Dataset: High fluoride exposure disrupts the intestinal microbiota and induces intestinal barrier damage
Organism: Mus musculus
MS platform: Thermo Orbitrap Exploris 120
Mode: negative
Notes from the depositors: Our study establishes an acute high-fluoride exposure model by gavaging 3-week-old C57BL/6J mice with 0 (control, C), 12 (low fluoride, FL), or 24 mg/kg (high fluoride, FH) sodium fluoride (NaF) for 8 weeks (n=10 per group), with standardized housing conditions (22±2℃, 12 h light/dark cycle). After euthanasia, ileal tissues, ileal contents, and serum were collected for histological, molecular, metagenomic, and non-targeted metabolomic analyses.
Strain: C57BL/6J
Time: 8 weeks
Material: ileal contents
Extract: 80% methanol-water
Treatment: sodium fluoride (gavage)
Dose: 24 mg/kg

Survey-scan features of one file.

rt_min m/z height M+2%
1.12 308.080 4.6e5 -
1.12 202.108 4.2e5 -
1.12 215.103 6.7e5 -
1.12 309.118 4.7e5 -
1.12 417.096 4.0e5 -
1.13 265.988 2.8e6 35
1.13 255.959 1.5e6 62
1.13 576.282 1.2e6 -
1.13 205.071 9.9e5 -
1.13 351.077 9.0e5 32
1.13 412.060 4.3e5 -
1.13 427.145 4.3e5 -
1.13 361.106 3.5e6 12
1.13 491.193 2.3e6 -
1.13 231.098 9.0e5 -
1.13 284.025 5.7e5 -
1.13 274.022 5.1e5 -
1.14 230.114 1.6e6 -
1.14 411.085 4.2e5 -
1.14 201.124 1.5e6 -
1.14 406.103 1.3e6 -
1.14 213.026 8.4e5 -
1.14 181.000 6.6e5 -
1.14 125.035 6.2e5 -
1.14 420.198 5.5e5 -
1.14 392.113 4.7e5 -
1.14 884.325 4.5e5 -
1.15 182.046 2.8e6 -
1.15 265.092 2.3e6 -
1.15 237.091 2.1e6 4
1.15 330.068 1.3e6 -
1.15 285.969 8.8e5 -
1.15 313.078 6.6e5 -
1.15 191.056 5.6e5 -
1.15 170.870 4.8e5 -
1.15 365.040 4.0e5 -
1.15 283.068 1.7e6 -
1.15 173.045 1.3e6 -
1.15 178.073 5.5e5 -
1.15 213.124 3.0e6 -
1.15 186.077 7.3e5 -
1.17 318.130 4.4e5 -
1.18 187.108 4.3e5 -
1.19 414.162 4.8e5 -
1.20 293.054 2.0e6 31
1.20 320.073 1.9e6 3
1.20 509.150 8.1e5 6
1.20 389.167 4.2e5 -
1.21 303.083 1.7e6 -
1.21 257.077 1.6e6 -
1.22 204.087 4.5e5 -
1.22 238.021 9.0e5 9
1.23 214.018 1.6e6 -
1.23 263.070 5.6e5 -
1.26 346.125 6.8e5 -
1.30 243.135 5.3e5 -
1.30 211.072 4.9e5 -
1.30 212.023 4.0e5 -
1.31 288.120 1.8e6 -
1.31 295.103 2.3e6 2
1.32 160.842 1.8e6 -
1.32 75.009 1.6e6 -
1.34 162.839 1.7e6 -
1.35 293.054 8.0e5 -
1.36 257.077 1.5e6 2
1.36 347.097 1.3e6 3
1.36 303.083 8.7e5 -
1.38 296.099 1.4e6 -
1.39 394.074 5.4e5 10
1.40 117.019 4.6e5 -
1.44 280.105 5.9e5 -
1.44 117.019 4.6e5 -
1.44 372.093 7.4e5 -
1.47 281.089 1.5e6 -
1.47 88.988 1.2e6 -
1.49 386.119 4.7e5 -
1.52 215.140 4.3e5 -
1.54 345.038 6.1e5 -
1.54 295.093 4.6e5 -
1.55 117.019 4.5e5 -
1.56 75.009 1.5e6 -
1.56 235.926 1.5e6 -
1.58 483.125 9.1e5 -
1.58 340.103 4.1e5 -
1.58 87.009 1.9e6 -
1.58 88.988 1.2e6 -
1.60 197.808 2.1e6 -
1.60 75.009 1.5e6 -
1.61 164.836 5.9e5 -
1.62 401.924 2.7e6 -
1.62 405.917 7.9e5 13
1.62 199.805 9.8e5 -
1.62 386.004 8.7e5 -
1.62 339.049 6.0e5 -
1.62 375.976 5.1e5 -
1.63 280.060 5.4e5 -
1.64 341.007 7.1e5 -
1.64 519.149 4.9e5 -
1.64 377.010 4.1e5 -
1.64 75.009 1.6e6 -
1.65 403.920 2.3e6 -
1.65 88.988 1.9e6 -
1.65 278.063 1.7e6 -
1.65 195.810 1.5e6 -
1.65 222.040 1.5e6 -
1.65 387.012 8.6e5 -
1.65 331.114 8.3e5 -
1.65 367.944 7.7e5 -
1.65 329.098 4.3e5 -
1.65 402.927 4.0e5 -
1.65 270.109 4.0e5 -
1.67 365.947 1.2e6 -
1.67 75.009 1.7e6 -
1.67 112.985 6.7e5 -
1.68 87.009 1.9e6 -
1.69 187.861 3.0e6 -
1.70 332.146 4.1e5 -
1.70 190.928 3.4e6 -
1.70 189.858 2.0e6 -
1.72 180.899 5.4e5 -
1.72 146.938 1.5e6 -
1.72 214.880 8.4e5 -
1.72 198.936 7.2e5 -
1.72 336.858 4.9e5 8
1.73 205.839 5.1e5 -
1.73 75.009 1.6e6 -
1.73 207.836 5.2e5 -
1.74 207.931 6.0e5 -
1.79 406.161 2.0e6 4
1.79 548.148 1.2e6 -
1.79 474.072 1.1e6 -
1.79 437.082 4.9e5 -
1.80 88.988 1.6e6 -
1.80 583.117 5.8e5 -
1.80 291.941 2.0e6 -
1.80 235.072 1.2e6 -
1.80 813.151 4.7e5 -
1.80 270.109 4.5e5 -
1.80 351.004 4.0e5 -
1.80 290.947 3.9e5 -
1.81 712.219 2.0e6 11
1.81 593.146 1.6e6 -
1.81 427.079 6.5e5 -
1.81 419.046 3.0e6 31
1.81 88.988 1.4e6 -
1.81 232.059 5.4e5 -
1.82 289.944 3.4e6 -
1.82 299.972 2.8e6 31
1.82 205.071 1.0e6 -
1.82 215.032 8.7e5 32
1.82 117.019 6.8e5 -
1.82 187.061 5.3e5 -
1.83 217.119 1.3e6 -
1.83 428.066 5.1e5 -
1.83 497.062 4.0e5 -
1.83 218.012 3.9e5 -
1.83 318.009 5.8e5 -
1.86 308.994 4.6e5 -
1.87 75.009 1.6e6 -
1.88 88.988 1.3e6 -
1.90 88.988 1.3e6 -
1.92 115.040 4.4e5 -
1.98 88.988 1.4e6 -
2.01 409.033 4.5e5 -
2.02 88.988 1.4e6 -
2.03 201.124 4.5e5 -
2.09 146.938 1.5e6 -
2.11 88.988 1.8e6 -
2.14 225.088 2.8e6 -
2.17 187.108 2.8e6 1
2.18 88.988 1.4e6 -
2.22 88.988 1.6e6 -
2.22 96.960 8.8e5 -
2.25 88.988 1.5e6 -
2.26 187.861 3.3e6 -
2.29 207.931 5.3e5 -
2.30 189.858 2.2e6 -
2.32 75.009 1.5e6 -
2.33 190.928 3.5e6 -
2.33 336.858 5.7e5 -
2.34 88.988 1.2e6 -
2.34 146.938 1.6e6 -
2.36 214.880 9.6e5 -
2.38 96.960 7.5e5 -
2.38 180.899 5.4e5 -
2.40 146.938 1.5e6 -
2.41 198.936 7.7e5 -
2.42 96.960 7.0e5 -
2.44 88.988 1.4e6 -
2.47 88.988 1.2e6 -
2.52 382.100 9.4e5 -
2.53 96.960 6.3e5 -
2.55 187.108 3.3e6 -
2.57 75.009 1.5e6 -
2.57 88.988 1.2e6 -
2.60 96.960 5.9e5 -
2.61 96.960 5.5e5 -
2.65 117.019 4.3e5 -
2.65 227.140 1.6e6 2
2.66 96.960 5.7e5 -
2.66 205.839 8.7e5 -
2.70 215.868 4.5e5 -
2.70 88.988 1.1e6 -
2.71 380.155 6.4e5 -
2.71 117.019 4.3e5 -
2.72 207.836 8.1e5 -
2.73 235.926 1.5e6 -
2.77 197.808 2.4e6 -
2.77 195.811 2.0e6 -
2.77 199.805 1.2e6 -
2.79 117.019 4.3e5 -
2.79 319.068 4.1e5 -
2.80 194.045 4.0e5 -
2.84 184.061 5.8e5 -
2.87 87.009 1.9e6 -
2.88 459.172 5.4e5 -
2.89 227.103 1.6e6 -
2.89 206.045 8.0e5 -
2.89 880.335 1.7e6 -
2.90 229.155 1.1e6 -
2.92 346.161 1.1e6 -
2.92 865.330 5.8e5 -
2.94 799.309 1.2e6 -
2.94 784.303 6.1e5 -
2.94 316.151 8.8e5 -
2.95 341.090 4.8e5 -
2.96 467.158 4.0e5 -
2.97 239.997 1.5e6 4
2.97 302.135 1.5e6 -
2.98 279.084 6.7e5 7
2.99 359.097 1.2e6 -
2.99 117.055 4.9e5 -
3.00 227.140 1.7e6 -
3.00 735.188 4.0e5 -
3.01 330.166 1.0e6 -
3.01 360.140 4.0e5 -
3.01 381.139 4.3e5 -
3.02 447.114 1.5e6 5
3.03 176.038 8.3e5 -
3.03 472.158 1.1e6 4
3.04 619.247 6.5e5 7
3.04 676.268 6.0e5 9
3.04 505.204 6.3e5 -
3.04 562.226 5.8e5 -
3.05 302.135 9.0e5 -
3.05 417.176 8.0e5 -
3.06 415.081 1.6e6 3
3.06 778.373 2.2e6 10
3.06 406.182 5.9e5 -
3.07 245.114 2.3e6 -
3.07 229.155 1.3e6 -
3.07 322.140 1.1e6 -
3.07 415.182 9.1e5 -
3.08 445.134 1.0e6 -
3.08 496.204 1.1e6 5
3.08 519.266 1.0e6 -
3.09 75.009 1.6e6 -
3.09 349.012 1.2e6 -
3.09 219.087 1.2e6 -
3.09 129.019 7.1e5 -
3.09 517.138 4.3e5 -
3.10 507.096 1.2e6 11
3.10 707.335 1.1e6 11
3.10 348.119 6.1e5 -
3.10 330.166 4.9e5 -
3.10 665.180 2.6e6 13
3.10 227.103 2.5e6 -
3.10 429.153 1.7e6 -
3.10 611.261 1.6e6 9
3.10 239.059 1.2e6 35
3.10 607.187 1.0e6 -
3.10 249.088 8.8e5 -
3.10 204.080 5.9e5 -
3.10 552.094 4.5e5 -
3.10 261.007 1.9e6 -
3.10 271.069 1.1e6 -
3.10 710.178 5.5e5 -
3.10 868.262 5.4e5 28
3.10 351.129 5.2e5 -
3.11 465.143 7.4e5 -
3.11 497.067 5.3e5 32
3.12 381.079 4.1e5 -
3.12 161.082 4.1e5 -
3.12 230.996 2.9e6 5
3.12 313.092 1.7e6 -
3.12 402.122 1.1e6 27
3.12 324.022 7.7e5 9
3.12 293.078 6.5e5 -
3.12 227.140 5.3e5 -
3.12 288.156 4.8e5 -
3.12 260.023 4.6e5 -
3.12 502.046 4.6e5 38
3.13 158.082 1.2e6 -
3.13 246.991 1.1e6 -
3.13 235.108 6.1e5 -
3.13 356.145 5.0e5 -
3.13 284.125 1.1e6 -
3.13 343.962 7.4e5 41
3.13 321.064 6.5e5 -
3.14 389.072 7.3e5 -
3.14 404.074 7.2e5 30
3.14 431.093 5.3e5 -
3.14 188.986 1.0e6 -
3.14 345.075 8.5e5 -
3.15 411.126 2.8e6 -
3.15 291.098 2.4e6 -
3.16 361.143 1.0e6 -
3.16 628.234 4.5e5 -
3.16 671.263 4.1e5 -
3.16 551.234 6.2e5 -
3.17 274.038 1.9e6 4
3.17 128.035 1.7e6 -
3.17 322.125 1.0e6 -
3.17 359.054 9.5e5 -
3.17 295.106 8.1e5 30
3.17 342.130 5.4e5 -
3.17 241.119 1.9e6 -
3.17 281.111 1.1e6 -
3.17 328.151 9.3e5 -
3.17 342.166 9.2e5 -
3.17 573.185 8.0e5 24
3.17 557.207 6.4e5 -
3.17 541.248 6.2e5 -
3.17 572.177 5.1e5 -
3.18 224.056 2.3e6 -
3.18 539.234 1.1e6 -
3.18 302.033 5.6e5 -
3.18 455.176 4.5e5 -
3.19 395.155 1.9e6 3
3.19 261.087 1.4e6 -
3.19 235.072 5.3e5 -
3.19 359.043 4.4e5 -
3.20 351.119 5.6e5 -
3.20 403.160 5.4e5 -
3.20 703.329 4.6e5 -
3.20 506.187 1.2e6 7
3.20 479.168 1.0e6 29
3.20 190.928 8.7e5 -
3.20 431.155 6.9e5 -
3.20 335.134 6.0e5 -
3.20 229.155 5.7e5 -
3.20 232.109 4.4e5 -
3.20 369.082 4.3e5 -
3.20 387.141 4.0e5 -
3.21 158.082 1.5e6 -
3.21 243.146 4.0e5 -
3.22 463.149 2.3e6 4
3.22 427.081 8.1e5 -
3.22 299.077 6.5e5 -
3.22 387.092 6.4e5 -
3.23 258.991 1.3e6 5
3.23 324.072 6.9e5 -
3.23 142.051 4.6e5 -
3.23 756.144 4.2e5 14
3.23 303.062 3.3e6 -
3.23 381.115 1.9e6 9
3.23 350.895 6.0e5 89
3.23 882.894 5.8e5 -
3.23 253.049 4.6e5 -
3.23 148.043 4.2e5 -
3.23 389.146 4.2e5 -
3.23 547.275 4.0e5 -
3.24 395.155 2.3e6 5
3.24 241.108 7.6e5 -
3.24 227.103 6.2e5 22
3.24 445.098 4.1e5 -
3.25 360.177 1.2e6 -
3.25 326.088 5.1e5 -
3.25 451.135 8.7e5 -
3.26 160.842 7.5e5 -
3.26 162.839 7.4e5 -
3.26 187.861 5.5e5 -
3.26 197.808 3.9e5 -
3.26 425.075 1.6e6 -
3.26 216.087 4.6e5 -
3.26 261.124 4.5e5 -
3.26 583.260 4.3e5 -
3.27 433.113 3.0e6 4
3.27 369.177 2.7e6 -
3.27 453.111 4.1e5 -
3.28 75.009 1.6e6 -
3.28 500.235 9.1e5 -
3.28 260.150 6.6e5 -
3.28 356.108 4.7e5 -
3.29 284.161 1.2e6 -
3.29 275.103 8.5e5 -
3.29 128.035 7.7e5 -
3.29 315.096 7.2e5 -
3.29 269.103 6.3e5 -
3.29 393.038 5.3e5 -
3.29 222.077 5.0e5 -
3.29 329.090 4.7e5 45
3.29 617.254 8.5e5 -
3.29 534.191 4.7e5 -
3.29 561.218 4.0e5 32
3.29 294.126 7.3e5 -
3.30 417.103 1.6e6 -
3.30 778.373 1.2e6 11
3.30 278.106 7.9e5 7
3.30 425.142 7.2e5 -
